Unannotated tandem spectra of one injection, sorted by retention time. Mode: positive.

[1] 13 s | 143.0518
83.019[0.05]
84.959[1.00]
98.986[0.07]
125.985[0.10]

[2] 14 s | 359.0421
96.920[0.06]
114.895[0.06]
199.985[0.09]
232.891[0.04]
255.033[0.09]
257.043[0.04]
269.049[0.24]
270.062[0.04]
301.042[0.08]
359.043[1.00]

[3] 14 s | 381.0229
80.946[0.28]
138.905[0.15]
164.927[0.15]
196.867[0.12]
199.989[0.23]
203.052[1.00]
204.055[0.21]
206.890[0.12]
256.821[0.11]
381.024[1.00]

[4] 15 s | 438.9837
80.947[0.24]
198.866[0.06]
256.817[0.07]
258.813[0.09]
261.008[0.09]
261.045[0.09]
381.021[0.21]
396.991[0.08]
403.008[1.00]
404.012[0.14]

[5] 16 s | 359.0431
146.017[0.03]
199.989[0.04]
204.020[0.03]
257.047[0.05]
269.047[0.14]
287.059[0.02]
297.042[0.02]
301.036[0.04]
315.054[0.02]
359.043[1.00]

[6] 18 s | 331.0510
108.844[0.04]
142.016[0.04]
187.072[0.04]
225.057[0.08]
243.057[0.07]
269.039[0.04]
287.054[0.13]
287.114[0.04]
305.066[0.11]
331.051[1.00]

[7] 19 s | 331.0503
153.040[0.04]
195.044[0.04]
203.052[0.20]
213.057[0.05]
225.055[0.12]
243.068[0.12]
261.072[0.04]
287.053[0.11]
305.065[0.13]
331.052[1.00]

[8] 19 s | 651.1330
269.040[0.03]
315.080[1.00]
316.081[0.11]
359.042[0.56]
360.044[0.07]
403.003[0.03]
651.138[0.38]

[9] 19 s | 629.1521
203.074[0.02]
315.080[0.18]
337.060[1.00]
338.065[0.11]
339.061[0.04]
629.155[0.08]

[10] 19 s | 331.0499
167.012[0.05]
183.051[0.04]
207.045[0.04]
211.065[0.05]
243.070[0.04]
245.042[0.05]
269.047[0.07]
287.051[0.13]
305.065[0.15]
331.052[1.00]

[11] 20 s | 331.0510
150.017[0.02]
217.084[0.02]
225.055[0.05]
243.063[0.04]
270.053[0.02]
287.054[0.12]
305.063[0.18]
306.070[0.04]
329.112[0.02]
331.052[1.00]

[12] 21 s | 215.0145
86.095[0.06]
142.083[0.07]
146.996[0.15]
158.043[0.07]
174.988[0.17]
192.995[0.11]
215.015[1.00]

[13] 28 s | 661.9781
315.074[0.23]
366.822[0.11]
444.902[0.11]
450.815[0.10]
470.932[0.09]
486.710[0.09]
487.997[0.10]
558.015[0.11]
622.033[0.31]
659.984[1.00]

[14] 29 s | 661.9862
203.055[0.14]
310.978[0.09]
315.079[0.13]
316.085[0.12]
367.914[0.10]
381.016[0.15]
403.005[0.10]
512.035[0.08]
622.035[0.21]
659.982[1.00]

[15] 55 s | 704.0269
82.945[0.04]
422.835[0.02]
608.361[0.02]
643.942[0.03]
644.013[1.00]
645.014[0.16]
647.013[0.02]

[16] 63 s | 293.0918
132.069[0.10]
148.991[0.07]
160.059[1.00]
161.052[0.12]
186.772[0.19]
194.903[0.07]
206.035[0.11]
212.951[0.05]
248.970[0.06]
276.046[0.07]

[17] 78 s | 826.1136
188.067[0.10]
205.094[0.30]
207.078[0.09]
481.009[0.08]
621.979[0.08]
622.026[1.00]
623.035[0.18]
624.026[0.10]
644.009[0.16]
663.076[0.07]

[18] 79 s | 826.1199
132.075[0.04]
188.066[0.14]
205.095[0.31]
227.076[0.07]
344.864[0.05]
622.029[1.00]
622.200[0.04]
623.025[0.05]
704.899[0.06]
751.481[0.06]

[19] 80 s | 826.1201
188.069[0.25]
201.070[0.04]
205.063[0.05]
205.097[0.31]
249.058[0.07]
285.950[0.04]
540.016[0.06]
622.026[1.00]
623.032[0.19]
624.032[0.07]

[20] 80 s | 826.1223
188.070[0.19]
205.097[0.29]
206.097[0.07]
540.014[0.03]
621.939[0.03]
622.030[1.00]
623.028[0.11]
644.005[0.04]
644.039[0.04]
658.858[0.03]

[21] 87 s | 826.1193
188.070[0.07]
205.096[0.25]
206.098[0.04]
416.113[0.02]
540.008[0.05]
621.953[0.04]
622.029[1.00]
623.034[0.12]
624.018[0.02]
767.193[0.02]

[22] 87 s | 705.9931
249.058[0.06]
292.961[0.03]
366.004[0.03]
445.897[0.03]
505.046[0.03]
602.026[0.09]
633.180[0.05]
644.011[1.00]
645.017[0.18]
646.019[0.04]

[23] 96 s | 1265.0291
643.956[0.14]
644.011[1.00]
645.012[0.20]
875.271[0.09]
910.485[0.08]
966.567[0.07]
1110.733[0.08]
1120.233[0.06]
1159.780[0.15]
1179.343[0.08]

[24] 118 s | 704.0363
516.853[0.04]
545.804[0.04]
599.713[0.04]
642.678[0.04]
644.009[1.00]
644.224[0.06]
645.017[0.18]
645.075[0.05]
646.019[0.05]
648.408[0.06]

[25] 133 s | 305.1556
131.082[0.09]
135.002[0.16]
176.000[0.06]
303.193[0.05]
305.157[1.00]

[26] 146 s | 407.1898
135.001[0.09]
140.065[0.09]
159.088[0.20]
206.970[0.08]
228.167[0.08]
270.971[0.08]
349.177[0.08]
390.131[0.11]
405.261[0.13]
407.188[1.00]

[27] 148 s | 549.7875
95.009[0.03]
110.070[0.18]
159.093[0.06]
165.076[0.04]
270.121[0.05]
296.148[0.15]
316.124[0.04]
324.150[0.06]
325.144[0.05]
549.788[1.00]

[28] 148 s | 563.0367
272.040[0.06]
293.014[1.00]
294.017[0.15]
295.012[0.06]
311.026[0.11]
313.026[0.06]
344.992[0.05]
448.979[0.07]
526.489[0.05]
561.298[0.09]

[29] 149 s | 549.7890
110.068[0.30]
156.109[0.05]
288.197[0.05]
296.147[0.24]
297.156[0.08]
306.122[0.08]
324.141[0.05]
375.160[0.05]
454.183[0.05]
549.790[1.00]

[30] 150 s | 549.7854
110.074[0.09]
271.172[0.09]
296.149[0.07]
314.216[0.08]
337.112[0.09]
385.142[0.08]
402.977[0.08]
404.860[0.07]
430.996[0.08]
549.782[1.00]

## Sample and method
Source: Homo sapiens
Mass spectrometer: maXis
Preparation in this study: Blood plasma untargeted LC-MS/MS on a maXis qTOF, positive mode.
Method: LC-MS/MS positive mode maXis
Clinical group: after antibiotics
Time: 030 min after dosing
Treatment: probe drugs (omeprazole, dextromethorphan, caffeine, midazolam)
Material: blood plasma
Study: INN - Drug Metabolism Blood
Repository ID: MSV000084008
